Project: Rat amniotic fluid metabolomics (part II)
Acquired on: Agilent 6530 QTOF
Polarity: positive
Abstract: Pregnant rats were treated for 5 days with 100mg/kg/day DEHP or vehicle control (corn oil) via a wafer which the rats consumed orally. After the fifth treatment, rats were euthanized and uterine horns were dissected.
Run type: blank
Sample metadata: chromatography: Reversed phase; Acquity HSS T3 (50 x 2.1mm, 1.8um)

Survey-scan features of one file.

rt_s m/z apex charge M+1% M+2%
181 423.720 5.5e3 2 43 -
181 158.003 5.8e3 - - -
183 116.027 5.8e3 - - -
183 325.117 4.1e3 - - -
185 171.063 5.8e3 - - -
188 146.118 6.1e3 - - -
191 126.983 5.4e3 - - -
193 126.985 5.2e3 - - -
194 166.085 9.8e3 - - -
195 237.159 4.9e3 2 33 -
196 426.407 4.3e3 - - -
196 426.207 3.7e3 - - -
196 220.118 1.0e4 1 11 -
196 242.100 7.4e3 1 10 -
197 134.060 4.1e3 - - -
197 292.991 7.5e3 1 18 -
203 158.086 4.7e3 - - -
204 219.054 7.0e3 1 9 -
205 435.696 8.0e3 2 43 -
205 59.050 4.2e3 - - -
205 126.982 5.0e3 - - -
206 280.129 8.0e3 1 27 -
206 100.112 5.0e3 1 16 -
206 146.117 1.6e4 1 9 -
206 110.011 7.8e3 - - -
207 629.268 2.1e4 1 37 9
207 315.139 1.3e4 2 25 -
207 267.171 8.7e3 1 14 -
207 80.948 6.7e3 - - -
207 200.046 4.2e3 - - -
207 261.013 2.0e4 1 12 34
207 130.527 1.4e4 - - -
207 151.040 1.2e4 2 17 -
207 265.025 6.5e3 - - -
207 271.043 4.5e3 - - -
207 306.130 3.7e3 - - -
208 169.046 7.9e3 - - -
208 343.100 6.8e3 1 17 -
208 61.008 1.1e4 - - -
208 163.036 4.5e3 - - -
209 198.044 3.6e3 - - -
211 253.152 3.8e3 - - -
213 595.281 2.4e4 1 30 7
213 217.105 1.7e4 1 12 -
213 573.299 1.0e4 1 28 -
213 118.076 4.2e3 - - -
214 431.169 8.4e3 1 29 59
214 133.080 4.9e3 - - -
214 143.071 4.5e3 - - -
214 197.129 4.0e3 - - -
214 160.091 3.7e3 - - -
214 159.092 2.4e4 - - -
214 289.050 1.0e4 1 16 29
214 413.179 9.5e3 1 25 -
214 144.080 8.8e3 - - -
214 147.060 7.1e3 - - -
214 651.224 6.9e3 1 53 107
214 130.065 6.1e3 - - -
214 223.107 5.1e3 - - -
214 447.134 4.8e3 1 38 62
214 170.060 3.7e3 - - -
214 145.079 3.7e3 - - -
215 146.060 1.8e4 - - -
215 132.083 1.3e4 - - -
215 161.086 6.4e3 - - -
215 243.053 9.9e3 1 16 -
218 312.130 4.7e3 - - -
219 334.113 5.9e3 - - -
222 264.629 1.1e4 2 34 -
222 166.121 5.3e3 1 21 -
222 89.531 3.7e3 - - -
223 139.073 1.4e4 - - -
223 126.985 5.9e3 - - -
225 215.097 1.1e4 1 18 -
226 219.055 1.7e4 1 11 -
226 59.050 9.9e3 1 7 -
226 107.542 5.8e3 - - -
232 399.236 2.5e4 1 20 5
232 242.101 8.9e3 - - -
233 219.054 7.6e3 - - -
233 352.180 1.1e4 2 40 -
234 185.129 2.4e4 1 11 -
234 276.137 7.9e3 1 21 36
237 297.157 3.7e3 2 32 -
242 197.069 3.8e3 - - -
242 261.150 1.6e4 3 40 -
242 391.220 1.2e4 2 45 -
243 244.155 6.7e3 1 21 -
243 255.146 3.6e3 3 51 -
244 160.133 1.5e4 1 8 -
244 181.082 5.3e3 - - -
245 285.101 6.8e3 - - -
245 188.071 1.3e4 1 14 -
245 60.082 9.4e3 - - -
245 515.264 9.1e3 1 37 -
248 195.114 7.7e3 - - -
250 314.165 6.3e3 2 39 -
251 627.321 1.3e4 1 31 9
251 333.139 3.9e3 2 30 -
251 309.683 1.3e4 2 36 -
251 202.087 3.9e3 - - -
252 253.144 2.3e4 2 28 -
253 320.855 7.1e3 3 49 -
253 203.055 5.2e3 1 17 -
253 265.026 5.2e3 - - -
253 505.275 4.9e3 1 34 -
253 151.038 3.6e3 - - -
254 114.092 1.0e4 1 13 -
254 194.116 8.5e3 - - -
255 136.072 1.3e4 1 10 -
256 272.047 4.6e3 - - -
257 250.065 4.7e3 - - -
257 261.145 2.0e4 1 12 -
257 211.056 9.3e3 - - -
258 175.034 9.6e3 1 9 -
258 251.071 1.1e4 1 18 -
258 215.024 9.0e3 - - -
258 226.017 4.3e3 - - -
259 193.095 1.3e4 - - -
260 135.102 7.7e3 - - -
261 158.117 1.7e4 1 11 -
262 147.057 1.3e4 1 12 11
262 147.058 1.3e4 1 12 12
264 203.054 2.3e4 1 9 -
264 225.105 5.8e3 - - -
266 416.863 6.2e3 3 72 -
267 198.045 8.6e3 1 10 -
267 227.176 1.4e4 1 13 -
267 231.171 1.4e4 1 15 4
267 97.037 5.6e3 - - -
269 132.102 3.7e3 - - -
274 267.146 4.5e3 - - -
274 239.642 3.6e3 - - -
278 205.793 6.2e3 3 38 -
278 308.184 3.7e3 2 42 -
280 233.065 5.3e3 - - -
281 251.071 1.1e4 1 13 -
282 175.034 9.0e3 1 11 -
282 226.017 4.6e3 - - -
282 215.023 9.2e3 - - -
282 257.037 4.0e3 - - -
282 189.532 3.8e3 - - -
283 275.110 4.8e3 1 15 -
283 333.707 1.6e4 2 44 -
285 251.818 6.7e3 3 49 -
285 293.095 3.9e3 1 14 -
285 377.223 9.9e3 2 44 -
286 162.056 3.6e3 - - -
286 218.015 7.0e3 - - -
286 259.041 6.2e3 1 17 -
286 113.986 4.5e3 - - -
287 155.013 1.5e4 - - -
287 537.774 1.1e4 2 59 -
287 273.383 6.0e3 2 22 -
287 545.756 4.3e3 2 65 -
287 345.850 7.3e3 3 55 -
287 325.685 4.9e3 2 44 -
287 196.040 4.2e3 - - -
287 403.205 3.8e3 1 22 -
289 548.765 7.3e3 2 47 -
290 261.132 2.8e4 1 13 -
290 239.149 5.0e3 1 13 -
290 347.722 3.9e3 2 29 -
290 232.151 1.4e4 3 37 -
292 183.099 6.1e3 - - -
294 412.741 9.7e3 2 50 -
294 284.140 8.9e3 2 31 -
296 142.966 3.7e3 - - -
297 339.201 5.8e3 3 52 -
297 265.797 4.6e3 3 41 -
299 126.984 7.7e3 - - -
301 277.134 4.0e3 1 22 -
301 295.130 2.0e4 1 16 -
305 167.013 1.0e4 1 10 -
305 172.977 1.3e4 - - -
306 132.004 3.7e3 - - -
307 280.156 4.8e3 1 16 -
309 192.106 4.5e3 - - -
312 152.541 4.6e3 - - -
315 268.164 2.6e4 1 17 -
315 201.133 1.9e4 1 13 4
315 173.137 1.5e4 1 10 -
315 510.308 4.8e3 - - -
315 263.647 6.3e3 - - -
316 462.264 3.8e3 1 28 -
317 93.055 9.0e3 1 12 -
318 273.076 5.9e3 - - -
319 138.062 1.4e4 - - -
319 120.054 1.3e4 - - -
319 206.058 6.7e3 1 12 8
319 274.083 4.1e3 - - -
321 232.995 1.2e4 1 12 7
321 309.032 7.4e3 1 15 -
326 194.125 3.6e3 - - -
326 126.993 6.6e3 - - -
326 170.027 5.9e3 - - -
327 351.859 6.6e3 3 65 -
328 61.012 3.7e3 - - -
329 265.158 1.0e4 1 20 -
329 291.149 9.8e3 1 20 -
333 232.989 6.2e3 - - -
333 309.024 4.2e3 1 15 -
334 414.741 1.7e4 2 45 -
335 197.130 2.6e4 1 14 -
341 315.864 5.9e3 3 52 -
342 315.866 6.5e3 3 48 -
343 312.142 1.4e4 3 53 -
343 467.709 4.5e3 2 39 -
343 459.725 4.0e3 2 58 -
343 378.226 3.9e3 2 44 -
344 351.686 9.1e3 2 41 -
345 142.967 3.7e3 - - -
347 129.983 3.7e3 - - -
349 271.120 3.6e3 3 54 -
352 138.064 4.3e3 - - -
352 279.041 1.3e4 1 11 -
352 158.048 1.2e4 2 14 -
352 560.744 1.0e4 2 53 -
352 137.536 9.2e3 - - -
352 217.072 5.8e3 - - -
352 320.069 4.9e3 1 17 -
353 234.575 4.2e3 - - -
354 319.138 6.5e3 - - -
360 161.066 8.5e3 2 18 -
360 300.203 4.0e3 - - -
360 283.177 1.2e4 - - -
360 367.129 4.9e3 1 17 -
362 182.986 4.3e3 - - -
364 500.267 1.5e4 3 76 -
364 375.452 1.2e4 2 37 -
364 375.703 1.0e4 - - -
365 245.187 2.3e4 1 15 2
366 378.209 1.3e4 2 48 -
369 319.166 4.9e3 1 17 -
369 559.309 5.2e3 1 28 -
370 263.141 1.3e4 1 20 -
370 407.195 1.3e4 1 21 -
372 196.063 7.3e3 - - -
373 391.714 4.1e3 2 47 -
375 415.196 5.9e3 2 51 -
375 194.118 5.0e3 - - -
379 114.128 1.2e4 1 9 -
381 171.100 5.5e3 1 13 -
381 319.184 4.1e3 3 45 -
382 385.126 4.3e3 1 21 -
383 255.657 1.3e4 2 31 -
383 375.190 4.8e3 3 60 -
383 421.257 1.0e4 1 26 -
383 274.630 6.0e3 2 33 -
386 90.056 1.4e4 - - -
386 318.147 1.2e4 2 29 -
386 508.289 1.1e4 1 30 -
386 597.337 1.1e4 1 43 -
386 290.167 4.9e3 2 32 -
393 211.131 4.6e3 - - -
394 668.374 1.5e4 1 36 8
394 353.665 1.4e4 2 36 -
394 236.114 9.6e3 3 25 -
395 401.186 1.3e4 2 40 -
395 779.381 9.8e3 1 45 12
395 266.123 5.1e3 - - -
396 369.132 5.0e3 1 23 -
396 390.195 1.2e4 - - -
397 398.178 6.8e3 2 53 -
397 265.788 1.3e4 1 4 -
397 742.351 6.6e3 1 48 -
397 139.112 5.8e3 - - -
397 259.085 4.5e3 - - -
398 246.189 9.3e3 1 13 -
398 390.671 7.8e3 - - -
398 742.354 7.3e3 1 43 -
398 220.134 6.0e3 1 21 -
399 340.199 5.8e3 3 59 -
406 366.207 2.2e4 2 36 -
408 381.699 4.0e3 2 45 -
409 198.054 4.2e3 - - -
410 377.142 7.3e3 1 18 -
412 255.128 7.1e3 1 21 -
414 264.197 1.2e4 1 20 -
415 396.894 4.9e3 3 60 -
416 363.164 1.2e4 1 20 -
416 500.594 4.8e3 3 84 -
417 143.999 3.7e3 - - -
419 385.246 5.2e3 1 23 -
420 378.213 1.1e4 3 63 -
421 260.186 2.5e4 1 14 -
422 327.202 2.1e4 1 15 4
422 344.229 1.4e4 1 17 -
422 183.079 1.0e4 2 21 -
422 365.152 4.3e3 - - -
422 528.793 9.9e3 2 57 -
424 297.139 5.3e3 1 21 -
428 260.011 4.3e3 - - -
429 332.667 6.6e3 2 47 -
429 196.095 3.9e3 - - -
433 279.171 6.1e3 1 19 -
433 500.596 4.0e3 3 88 -
436 215.126 7.2e3 - - -
438 584.809 1.0e4 2 63 -
441 211.130 4.1e3 - - -
442 283.009 1.1e4 1 14 96
443 206.082 1.3e4 - - -
443 228.064 7.1e3 - - -
443 143.033 5.6e3 - - -
444 501.252 1.2e4 3 80 -
444 283.133 1.0e4 - - -
444 329.139 8.6e3 1 24 -
444 182.565 7.5e3 - - -
444 533.284 5.3e3 2 66 -
444 311.129 3.8e3 1 22 -
445 203.079 3.9e3 2 34 -
447 375.518 1.6e4 3 61 -
447 562.770 3.9e3 2 54 -
447 189.103 3.7e3 - - -
448 215.125 4.1e3 - - -
452 447.250 5.1e3 3 77 -
455 538.785 1.4e4 2 61 -
455 329.670 3.6e3 2 35 -
455 143.997 3.6e3 - - -
456 549.776 6.3e3 2 66 -
456 353.523 5.6e3 3 72 -
457 264.196 5.3e3 1 22 -
458 147.057 8.4e3 1 15 -
460 211.144 8.1e3 - - -
460 362.242 4.8e3 1 25 -
463 221.079 6.1e3 - - -
465 178.090 5.0e3 - - -
465 244.139 4.4e3 2 39 -
465 421.170 5.9e3 1 19 6
466 334.691 9.6e3 2 37 -
470 407.190 1.7e4 1 20 5
473 211.144 8.9e3 - - -
473 419.704 8.8e3 2 51 -
473 419.955 8.3e3 - - -
473 559.270 4.1e3 3 89 -
473 239.092 5.1e3 - - -
473 420.203 4.3e3 - - -
474 268.191 5.9e3 1 22 -
475 450.742 5.5e3 2 46 -
475 431.743 4.1e3 2 39 -
476 238.100 9.6e3 - - -
476 409.179 5.7e3 1 21 -
477 388.254 2.3e4 1 21 5
477 205.092 1.5e4 2 19 -
477 304.213 8.9e3 1 20 -
481 156.138 5.9e3 1 14 -
481 613.267 3.6e3 1 29 -
482 196.131 2.1e4 1 13 -
482 174.150 6.1e3 - - -
485 622.054 5.9e3 2 41 -
485 621.806 3.6e3 2 108 -
486 211.144 7.0e3 1 11 -
487 260.679 2.0e4 2 36 -
490 321.672 1.9e4 2 39 -
490 366.844 1.5e4 3 62 -
490 419.241 9.8e3 1 24 -
490 506.279 8.8e3 - - -
490 210.125 6.5e3 2 21 -
490 552.769 5.8e3 2 62 -
490 506.030 5.7e3 2 67 -
490 253.641 7.3e3 1 5 -
491 218.013 6.6e3 1 13 -
492 378.540 1.3e4 3 65 -
492 194.113 3.6e3 - - -
495 488.764 4.3e3 2 58 -
497 197.081 3.6e3 1 16 -
499 264.085 7.4e3 1 15 -
500 284.885 9.4e3 2 20 -
500 384.498 7.5e3 1 40 -
500 352.166 7.3e3 1 23 -
500 582.760 4.7e3 2 71 -
501 571.769 1.6e4 2 59 -
501 568.761 1.6e4 2 63 -
501 384.833 9.6e3 3 52 -
501 579.751 5.3e3 2 61 -
501 392.161 4.8e3 3 51 -
501 360.858 1.2e4 3 56 -
501 374.849 7.0e3 3 70 -
501 285.136 4.6e3 - - -
504 130.065 9.8e3 1 14 -
504 198.053 7.1e3 - - -
504 260.023 5.0e3 1 20 -
504 107.513 7.1e3 - - -
505 128.026 1.3e4 - - -
506 318.182 5.8e3 - - -
507 143.997 3.8e3 - - -
508 544.195 4.9e3 - - -
509 213.566 1.4e4 2 25 -
509 467.151 3.7e3 - - -
510 741.242 6.9e3 2 84 -
510 190.089 6.5e3 2 28 -
510 271.082 6.0e3 - - -
510 203.580 5.2e3 - - -
510 191.571 5.2e3 - - -
510 212.586 3.9e3 - - -
510 221.132 3.8e3 - - -
510 364.176 2.6e4 1 24 -
510 265.123 1.4e4 1 26 -
510 427.091 1.1e4 1 24 42
510 299.165 1.0e4 1 21 -
